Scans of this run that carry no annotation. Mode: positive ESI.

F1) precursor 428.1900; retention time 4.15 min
1) [86.0966,612]
2) [99.0442,453]
3) [101.0599,598]
4) [111.0442,442]
5) [113.0235,387]
6) [120.0810,667]
7) [127.0395,601]
8) [136.0759,457]
9) [155.0343,568]
10) [187.0603,430]
11) [227.1073,340]
12) [239.0538,410]
13) [269.1174,387]
14) [273.1124,355]
15) [301.1073,332]
16) [315.1227,439]
17) [329.1011,330]
18) [329.1389,561]
19) [333.0958,338]
20) [347.1125,700]
21) [347.1499,516]
22) [365.1207,545]
23) [375.1064,523]
24) [375.1452,839]
25) [393.1172,1000]
26) [393.1566,847]
27) [411.1205,611]
28) [411.1778,419]

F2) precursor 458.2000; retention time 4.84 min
1) [86.0966,678]
2) [227.1073,396]
3) [257.1180,399]
4) [271.1318,379]
5) [285.1127,476]
6) [289.1078,448]
7) [299.1280,522]
8) [317.1386,492]
9) [327.1234,512]
10) [331.1181,462]
11) [345.1339,944]
12) [359.1116,414]
13) [359.1504,600]
14) [363.1053,563]
15) [363.1452,609]
16) [373.1316,517]
17) [377.1196,541]
18) [377.1638,636]
19) [387.1458,394]
20) [391.1432,726]
21) [395.1277,609]
22) [395.1722,383]
23) [405.1587,1000]
24) [409.1040,402]
25) [423.1261,742]
26) [423.1756,923]
27) [441.1373,439]
28) [447.3473,420]

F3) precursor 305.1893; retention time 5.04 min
1) [84.0810,358]
2) [132.0843,1000]
3) [305.1885,141]

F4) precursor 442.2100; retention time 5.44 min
1) [104.1072,545]
2) [184.0736,704]
3) [283.1331,470]
4) [287.1281,473]
5) [301.1072,571]
6) [301.1439,590]
7) [311.1284,473]
8) [315.1230,466]
9) [319.1181,464]
10) [329.1013,431]
11) [329.1388,676]
12) [333.1333,460]
13) [343.1544,429]
14) [347.1127,720]
15) [347.1500,772]
16) [357.1335,475]
17) [361.1279,654]
18) [361.1660,651]
19) [375.1020,448]
20) [375.1465,710]
21) [379.1363,605]
22) [389.1631,793]
23) [393.1108,482]
24) [393.1630,504]
25) [407.1330,952]
26) [407.1800,1000]
27) [425.1429,570]
28) [425.1938,454]

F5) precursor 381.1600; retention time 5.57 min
1) [145.1017,291]
2) [157.1015,295]
3) [171.1170,288]
4) [173.0965,396]
5) [185.0964,294]
6) [187.1122,312]
7) [199.1120,389]
8) [201.0910,339]
9) [211.1127,332]
10) [215.1073,480]
11) [229.1230,403]
12) [243.1011,364]
13) [243.1378,294]
14) [257.1180,571]
15) [271.1334,343]
16) [275.1287,289]
17) [285.1128,407]
18) [289.1443,315]
19) [303.1243,540]
20) [317.1398,470]
21) [321.1365,290]
22) [331.1194,345]
23) [335.1503,349]
24) [345.1330,396]
25) [345.1708,420]
26) [349.1357,452]
27) [363.1423,520]
28) [381.1568,1000]

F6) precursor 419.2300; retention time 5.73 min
1) [81.0702,472]
2) [83.0494,500]
3) [91.0544,477]
4) [93.0701,508]
5) [95.0494,615]
6) [95.0858,480]
7) [99.0442,526]
8) [105.0699,610]
9) [107.0859,531]
10) [109.0648,637]
11) [119.0857,509]
12) [123.0807,523]
13) [137.0598,606]
14) [145.1015,474]
15) [159.1174,505]
16) [175.0760,638]
17) [199.1124,538]
18) [295.1324,611]
19) [309.0833,625]
20) [313.1436,600]
21) [323.1279,567]
22) [327.1255,495]
23) [341.1465,574]
24) [355.1565,636]
25) [359.1514,612]
26) [387.1527,1000]
27) [401.1567,750]
28) [401.2019,534]

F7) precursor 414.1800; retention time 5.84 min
1) [89.0600,485]
2) [115.0756,600]
3) [120.0812,533]
4) [207.1151,445]
5) [245.1178,475]
6) [273.1125,597]
7) [273.1487,449]
8) [277.1074,410]
9) [287.1283,512]
10) [291.1230,498]
11) [301.1072,509]
12) [301.1434,651]
13) [319.1177,816]
14) [319.1544,601]
15) [329.1386,494]
16) [333.1333,614]
17) [333.1704,554]
18) [337.1282,536]
19) [347.1127,625]
20) [347.1501,540]
21) [351.1443,638]
22) [361.1280,430]
23) [361.1653,729]
24) [365.1235,778]
25) [365.1609,503]
26) [379.1382,867]
27) [379.1765,1000]
28) [397.1443,767]

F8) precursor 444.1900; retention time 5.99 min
1) [87.0442,446]
2) [89.0599,592]
3) [99.0441,678]
4) [243.1015,496]
5) [257.1170,473]
6) [271.0970,533]
7) [271.1331,447]
8) [285.1122,474]
9) [289.1072,555]
10) [303.1226,687]
11) [317.1021,544]
12) [317.1389,479]
13) [321.1334,488]
14) [331.1177,726]
15) [331.1544,572]
16) [335.1125,477]
17) [349.1283,1000]
18) [349.1652,433]
19) [359.1509,477]
20) [363.1444,603]
21) [367.1362,428]
22) [377.1229,825]
23) [377.1611,529]
24) [381.1537,526]
25) [391.1828,451]
26) [395.1289,885]
27) [409.1426,877]
28) [409.1891,470]

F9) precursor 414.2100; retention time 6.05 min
1) [231.1018,377]
2) [241.1226,394]
3) [245.1174,431]
4) [259.0962,412]
5) [259.1332,381]
6) [273.1124,521]
7) [287.1276,430]
8) [291.1226,389]
9) [301.1072,495]
10) [301.1435,632]
11) [305.1387,523]
12) [319.1175,793]
13) [319.1542,634]
14) [329.1384,392]
15) [333.1331,497]
16) [333.1700,605]
17) [337.1281,490]
18) [347.1124,588]
19) [347.1493,662]
20) [351.1441,575]
21) [361.1279,390]
22) [361.1653,692]
23) [365.1232,749]
24) [365.1606,524]
25) [379.1378,944]
26) [379.1761,1000]
27) [397.1433,609]
28) [397.1880,371]

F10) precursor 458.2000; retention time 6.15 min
1) [215.1070,379]
2) [243.1023,417]
3) [257.1179,484]
4) [271.0987,389]
5) [285.1125,597]
6) [299.1277,466]
7) [303.1226,544]
8) [313.1066,366]
9) [313.1431,348]
10) [317.1388,496]
11) [327.1227,393]
12) [327.1598,319]
13) [331.1173,603]
14) [331.1544,378]
15) [345.1335,750]
16) [349.1285,484]
17) [359.1496,450]
18) [363.1441,950]
19) [373.1268,484]
20) [377.1617,651]
21) [381.1563,438]
22) [391.1367,803]
23) [395.1744,473]
24) [405.1489,592]
25) [409.1493,870]
26) [423.1635,1000]
27) [441.1786,352]
28) [447.3479,362]

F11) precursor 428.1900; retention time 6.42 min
1) [89.0599,1000]
2) [99.0441,649]
3) [117.0547,375]
4) [129.0911,746]
5) [133.0861,523]
6) [141.0910,502]
7) [227.1074,365]
8) [255.1017,392]
9) [273.1121,529]
10) [287.1278,501]
11) [301.1068,437]
12) [305.1386,372]
13) [315.1225,551]
14) [315.1592,502]
15) [319.1176,465]
16) [319.1543,351]
17) [333.1333,795]
18) [343.1547,353]
19) [347.1490,453]
20) [351.1441,480]
21) [361.1281,629]
22) [361.1658,372]
23) [365.1599,598]
24) [375.1853,371]
25) [379.1390,823]
26) [393.1539,817]
27) [393.1927,446]
28) [411.1620,498]

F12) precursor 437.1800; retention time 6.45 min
1) [105.0699,161]
2) [107.0857,178]
3) [109.0650,163]
4) [117.0548,178]
5) [135.0806,168]
6) [161.0957,171]
7) [183.1174,166]
8) [199.1122,166]
9) [203.1061,172]
10) [211.1127,177]
11) [225.0921,169]
12) [239.1077,220]
13) [253.1230,230]
14) [255.1391,174]
15) [267.1394,201]
16) [271.1327,195]
17) [281.1177,195]
18) [295.1328,187]
19) [299.1280,234]
20) [313.1434,224]
21) [331.1555,184]
22) [341.1389,253]
23) [345.1345,187]
24) [359.1497,261]
25) [387.1433,192]
26) [405.1564,269]
27) [419.1633,207]
28) [437.1859,1000]

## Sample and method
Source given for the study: environmental samples
Instrument: Q Exactive
Setting: coral reef, Moorea
Extract: solid-phase extraction (PPL)
Material: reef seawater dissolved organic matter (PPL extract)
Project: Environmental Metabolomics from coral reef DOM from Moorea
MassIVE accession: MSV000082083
